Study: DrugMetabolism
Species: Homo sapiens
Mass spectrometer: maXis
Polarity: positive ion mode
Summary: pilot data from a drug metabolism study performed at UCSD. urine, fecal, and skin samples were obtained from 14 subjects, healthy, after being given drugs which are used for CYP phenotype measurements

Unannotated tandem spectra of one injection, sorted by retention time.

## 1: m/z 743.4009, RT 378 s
(164.153,12%)|(206.896,12%)|(303.824,12%)|(342.768,27%)|(361.273,16%)|(383.320,12%)|(559.533,18%)|(601.524,89%)|(602.522,77%)|(667.562,12%)|(685.433,100%)|(686.446,60%)|(703.478,12%)|(741.556,13%)

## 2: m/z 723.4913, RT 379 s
(551.328,6%)|(607.391,10%)|(663.457,12%)|(664.457,6%)|(685.436,100%)|(686.439,31%)

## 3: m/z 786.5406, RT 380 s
(123.091,15%)|(124.087,100%)|(184.077,30%)|(291.872,12%)|(463.231,12%)|(495.268,15%)|(504.215,17%)|(551.317,31%)|(607.392,13%)|(619.549,14%)|(651.531,12%)|(663.449,63%)|(664.469,19%)|(783.580,15%)

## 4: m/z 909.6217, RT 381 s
(80.947,12%)|(124.085,34%)|(247.168,100%)|(248.169,20%)|(251.199,12%)|(402.760,10%)|(594.440,12%)|(618.584,10%)|(685.434,41%)|(686.437,12%)|(744.420,10%)|(793.404,9%)|(845.029,13%)|(867.307,15%)

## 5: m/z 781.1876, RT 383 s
(124.087,5%)|(184.073,100%)|(185.072,4%)|(299.059,4%)|(305.940,4%)|(355.073,4%)|(356.076,6%)|(371.094,8%)|(373.104,13%)|(505.104,4%)|(607.397,7%)|(615.622,6%)|(779.545,5%)|(781.188,45%)

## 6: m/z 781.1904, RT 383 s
(124.089,6%)|(184.073,100%)|(185.074,7%)|(225.044,7%)|(301.058,7%)|(356.070,11%)|(371.101,12%)|(373.102,9%)|(429.084,10%)|(446.128,7%)|(778.519,7%)|(778.554,7%)|(779.545,9%)|(781.189,89%)

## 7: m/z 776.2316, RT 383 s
(184.073,97%)|(223.064,51%)|(266.999,26%)|(299.061,23%)|(355.070,61%)|(356.072,44%)|(357.070,28%)|(360.034,22%)|(371.102,100%)|(372.104,52%)|(373.099,33%)|(429.100,30%)|(503.105,25%)|(774.525,22%)

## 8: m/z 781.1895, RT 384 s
(86.098,6%)|(184.073,72%)|(225.064,5%)|(355.066,6%)|(356.071,12%)|(371.104,12%)|(372.100,7%)|(445.122,12%)|(447.123,9%)|(607.387,6%)|(663.465,5%)|(778.539,6%)|(779.530,5%)|(781.187,100%)

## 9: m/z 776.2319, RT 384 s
(184.072,100%)|(281.051,36%)|(285.006,35%)|(297.087,46%)|(299.057,46%)|(355.070,66%)|(356.069,30%)|(357.076,36%)|(371.104,96%)|(372.108,54%)|(429.090,45%)|(445.118,35%)|(446.118,39%)|(772.521,27%)

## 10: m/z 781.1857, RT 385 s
(158.964,5%)|(184.072,68%)|(185.075,9%)|(223.060,7%)|(298.084,8%)|(357.073,14%)|(371.102,8%)|(372.101,10%)|(373.101,12%)|(446.121,6%)|(663.456,8%)|(778.545,8%)|(779.542,8%)|(781.190,100%)

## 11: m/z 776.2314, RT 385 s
(184.073,59%)|(267.002,20%)|(281.049,35%)|(285.011,24%)|(297.080,25%)|(355.073,24%)|(359.030,24%)|(371.100,100%)|(372.103,41%)|(445.122,25%)|(446.118,19%)|(447.121,21%)|(772.518,36%)|(773.525,31%)

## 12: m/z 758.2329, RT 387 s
(80.948,15%)|(101.069,20%)|(184.072,100%)|(238.959,9%)|(281.056,18%)|(317.076,9%)|(337.267,10%)|(355.069,11%)|(369.129,9%)|(415.030,22%)|(718.499,9%)|(726.046,12%)|(755.471,10%)|(756.551,79%)

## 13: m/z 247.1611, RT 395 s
(80.947,11%)|(90.977,6%)|(102.892,4%)|(107.063,7%)|(118.970,5%)|(124.086,100%)|(129.961,6%)|(148.087,6%)|(187.062,5%)|(188.026,6%)|(189.115,6%)|(191.030,8%)|(223.001,7%)

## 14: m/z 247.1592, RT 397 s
(80.948,12%)|(107.955,5%)|(120.969,6%)|(123.891,6%)|(124.086,100%)|(165.112,5%)|(186.991,5%)|(187.062,6%)|(206.137,4%)|(207.143,5%)|(240.873,5%)

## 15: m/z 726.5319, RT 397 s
(233.914,12%)|(284.810,9%)|(299.181,12%)|(337.284,17%)|(366.085,10%)|(391.277,12%)|(513.318,9%)|(663.475,14%)|(671.382,11%)|(685.437,100%)|(686.435,62%)|(687.437,17%)|(723.519,14%)|(726.522,18%)

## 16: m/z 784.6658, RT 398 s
(158.962,7%)|(184.072,100%)|(239.911,7%)|(252.267,18%)|(264.270,27%)|(265.268,12%)|(379.247,7%)|(604.611,23%)|(605.612,10%)|(615.496,8%)|(766.654,18%)|(767.634,10%)|(781.545,11%)|(782.566,36%)

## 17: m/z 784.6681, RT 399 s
(120.027,8%)|(184.072,100%)|(264.266,28%)|(380.245,9%)|(452.938,9%)|(604.605,25%)|(605.619,18%)|(606.616,8%)|(766.648,25%)|(767.673,8%)|(780.543,15%)|(781.185,10%)|(781.557,9%)|(782.573,33%)

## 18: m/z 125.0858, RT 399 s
(83.059,77%)|(105.941,40%)|(123.141,37%)|(125.087,100%)

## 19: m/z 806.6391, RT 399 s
(125.002,13%)|(183.793,14%)|(184.072,100%)|(256.816,11%)|(264.271,27%)|(445.868,15%)|(493.203,16%)|(635.474,14%)|(641.504,13%)|(641.742,12%)|(746.490,12%)|(749.520,12%)|(766.987,12%)|(804.549,42%)

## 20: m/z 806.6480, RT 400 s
(102.068,8%)|(184.074,91%)|(264.270,22%)|(265.273,7%)|(292.789,8%)|(327.098,10%)|(469.820,8%)|(685.760,10%)|(686.448,8%)|(745.482,18%)|(793.664,9%)|(803.552,8%)|(804.563,11%)|(806.641,100%)

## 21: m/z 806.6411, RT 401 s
(104.105,10%)|(117.070,8%)|(178.896,8%)|(184.071,50%)|(282.276,10%)|(325.845,10%)|(347.051,10%)|(406.068,8%)|(618.910,10%)|(630.617,15%)|(641.528,17%)|(745.473,12%)|(804.552,27%)|(806.650,100%)

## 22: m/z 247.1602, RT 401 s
(80.948,10%)|(124.087,100%)|(125.090,21%)|(148.088,14%)|(165.117,6%)|(189.110,6%)|(230.145,6%)|(240.877,5%)

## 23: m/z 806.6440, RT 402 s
(184.072,85%)|(216.912,7%)|(227.009,7%)|(264.271,10%)|(630.619,8%)|(631.628,8%)|(641.517,14%)|(723.560,10%)|(746.475,7%)|(792.674,7%)|(793.864,7%)|(802.514,7%)|(804.547,30%)|(806.649,100%)

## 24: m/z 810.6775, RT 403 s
(138.905,16%)|(184.072,96%)|(264.267,22%)|(303.919,18%)|(630.576,17%)|(630.621,36%)|(641.486,20%)|(641.527,17%)|(792.670,36%)|(806.651,53%)|(807.582,20%)|(807.650,100%)|(808.598,16%)|(808.663,36%)

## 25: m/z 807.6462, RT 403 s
(184.072,100%)|(264.268,28%)|(417.174,11%)|(419.764,18%)|(446.136,14%)|(496.344,13%)|(631.621,20%)|(736.371,12%)|(771.485,11%)|(792.672,18%)|(794.678,13%)|(804.561,44%)|(805.562,14%)|(807.641,58%)

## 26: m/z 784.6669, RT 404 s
(184.073,100%)|(250.254,6%)|(252.263,8%)|(264.269,27%)|(265.272,31%)|(283.284,6%)|(586.585,11%)|(604.599,13%)|(605.616,7%)|(606.272,10%)|(641.516,11%)|(766.661,22%)|(767.667,10%)|(782.567,11%)

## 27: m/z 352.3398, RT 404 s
(77.041,11%)|(91.056,9%)|(93.036,15%)|(97.100,16%)|(129.113,9%)|(138.978,10%)|(161.133,17%)|(181.193,10%)|(199.061,14%)|(217.197,12%)|(245.218,9%)|(329.325,100%)|(330.326,41%)|(352.342,52%)

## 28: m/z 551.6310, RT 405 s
(150.929,8%)|(217.080,17%)|(245.951,9%)|(267.200,8%)|(286.989,9%)|(296.291,11%)|(298.344,9%)|(310.302,8%)|(437.193,10%)|(447.660,8%)|(472.365,9%)|(475.307,8%)|(548.624,8%)|(551.633,100%)

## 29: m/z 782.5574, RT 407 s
(184.074,100%)|(199.034,10%)|(264.268,54%)|(428.980,10%)|(507.270,11%)|(550.762,12%)|(604.610,10%)|(605.606,10%)|(609.438,11%)|(666.599,11%)|(716.402,12%)|(766.657,18%)|(767.649,10%)|(780.542,11%)

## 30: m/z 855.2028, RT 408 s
(297.083,5%)|(302.063,7%)|(355.072,11%)|(356.072,19%)|(357.070,6%)|(371.107,20%)|(372.098,6%)|(373.096,9%)|(429.082,5%)|(446.119,5%)|(447.118,10%)|(504.114,10%)|(633.768,6%)|(855.211,100%)

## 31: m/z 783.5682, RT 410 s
(122.097,11%)|(124.998,12%)|(172.995,11%)|(184.073,100%)|(235.129,13%)|(282.811,10%)|(311.000,10%)|(438.191,10%)|(543.723,10%)|(604.604,19%)|(766.642,10%)|(779.552,11%)|(780.546,37%)|(781.543,11%)

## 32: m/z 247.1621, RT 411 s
(80.947,13%)|(124.087,100%)|(125.079,4%)|(138.982,4%)|(190.111,5%)|(206.142,8%)|(235.894,6%)|(245.228,5%)

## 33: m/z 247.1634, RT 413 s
(75.039,7%)|(80.949,8%)|(103.943,5%)|(124.086,100%)|(125.092,12%)|(144.002,4%)|(148.088,10%)|(158.994,4%)|(165.112,4%)|(235.897,4%)|(242.886,5%)

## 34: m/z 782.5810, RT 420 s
(107.965,7%)|(164.861,7%)|(184.073,100%)|(185.073,13%)|(186.076,6%)|(324.803,9%)|(342.775,7%)|(365.884,6%)|(409.943,7%)|(434.755,7%)|(710.670,6%)|(778.541,11%)|(779.927,7%)|(780.566,15%)

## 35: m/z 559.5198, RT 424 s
(216.115,10%)|(216.921,12%)|(252.872,10%)|(268.995,7%)|(284.804,11%)|(293.941,11%)|(328.904,7%)|(373.093,7%)|(390.789,9%)|(442.212,8%)|(461.012,9%)|(515.879,7%)|(557.444,10%)|(559.522,100%)

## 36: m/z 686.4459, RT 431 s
(218.919,20%)|(293.867,23%)|(339.025,16%)|(356.084,20%)|(398.852,17%)|(430.099,18%)|(445.184,22%)|(569.378,34%)|(621.005,19%)|(636.806,20%)|(646.022,19%)|(647.018,21%)|(683.628,17%)|(686.444,100%)

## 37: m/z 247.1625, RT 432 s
(80.947,11%)|(98.059,6%)|(124.087,100%)|(125.088,7%)|(129.937,4%)|(149.083,5%)|(165.108,5%)|(173.970,6%)|(206.141,21%)|(235.896,4%)|(247.165,8%)

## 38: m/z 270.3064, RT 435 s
(86.064,80%)|(103.954,75%)|(121.037,100%)|(135.002,100%)|(184.207,68%)|(189.993,97%)|(201.993,42%)|(254.248,58%)

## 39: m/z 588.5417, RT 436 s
(82.947,100%)|(133.983,45%)|(138.902,49%)|(158.960,39%)|(226.954,40%)|(256.819,86%)|(295.120,42%)|(296.868,44%)|(299.143,83%)|(380.943,40%)|(430.928,43%)|(443.716,52%)|(476.001,43%)|(521.374,69%)

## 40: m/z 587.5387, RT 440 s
(80.947,15%)|(132.987,8%)|(135.002,7%)|(138.906,8%)|(140.068,11%)|(176.063,9%)|(206.892,8%)|(213.986,8%)|(216.924,20%)|(243.002,8%)|(296.867,11%)|(510.018,10%)|(585.446,27%)|(587.547,100%)

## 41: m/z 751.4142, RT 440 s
(120.965,14%)|(158.971,14%)|(184.071,17%)|(462.929,10%)|(693.359,23%)|(694.347,10%)|(695.343,13%)|(709.285,11%)|(709.387,100%)|(710.387,15%)|(711.375,51%)|(712.389,24%)|(713.378,10%)|(748.528,29%)

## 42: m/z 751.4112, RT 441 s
(85.104,10%)|(135.117,8%)|(206.892,8%)|(222.973,9%)|(315.053,8%)|(331.140,10%)|(409.931,9%)|(693.352,11%)|(695.356,8%)|(709.381,100%)|(710.383,40%)|(711.383,55%)|(712.374,9%)|(749.531,9%)

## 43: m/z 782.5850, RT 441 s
(133.986,5%)|(136.044,7%)|(184.040,6%)|(184.073,100%)|(185.080,6%)|(324.872,6%)|(398.875,6%)|(427.890,6%)|(429.242,7%)|(612.973,7%)|(778.530,9%)|(779.546,7%)|(780.549,9%)|(782.574,21%)

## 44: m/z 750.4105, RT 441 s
(80.948,8%)|(191.145,11%)|(216.921,7%)|(267.217,7%)|(473.155,7%)|(639.290,6%)|(694.346,7%)|(709.305,13%)|(709.380,100%)|(710.384,49%)|(711.379,61%)|(712.377,12%)|(713.385,9%)|(748.513,11%)

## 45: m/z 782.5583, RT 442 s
(124.978,5%)|(125.001,8%)|(184.071,100%)|(232.136,5%)|(296.809,5%)|(401.209,7%)|(434.020,5%)|(467.781,5%)|(552.937,5%)|(568.769,4%)|(586.627,4%)|(733.248,5%)|(779.511,7%)|(782.567,15%)

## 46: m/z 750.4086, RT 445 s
(184.888,5%)|(216.924,5%)|(219.092,6%)|(401.188,4%)|(447.138,4%)|(487.185,4%)|(693.347,19%)|(694.355,13%)|(709.381,100%)|(710.384,42%)|(711.379,40%)|(712.379,20%)|(713.380,7%)

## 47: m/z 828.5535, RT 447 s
(86.094,6%)|(146.980,20%)|(184.075,37%)|(200.963,6%)|(226.954,16%)|(513.226,6%)|(551.015,6%)|(564.619,6%)|(645.479,24%)|(646.490,19%)|(769.481,15%)|(770.531,8%)|(771.485,15%)|(828.558,100%)
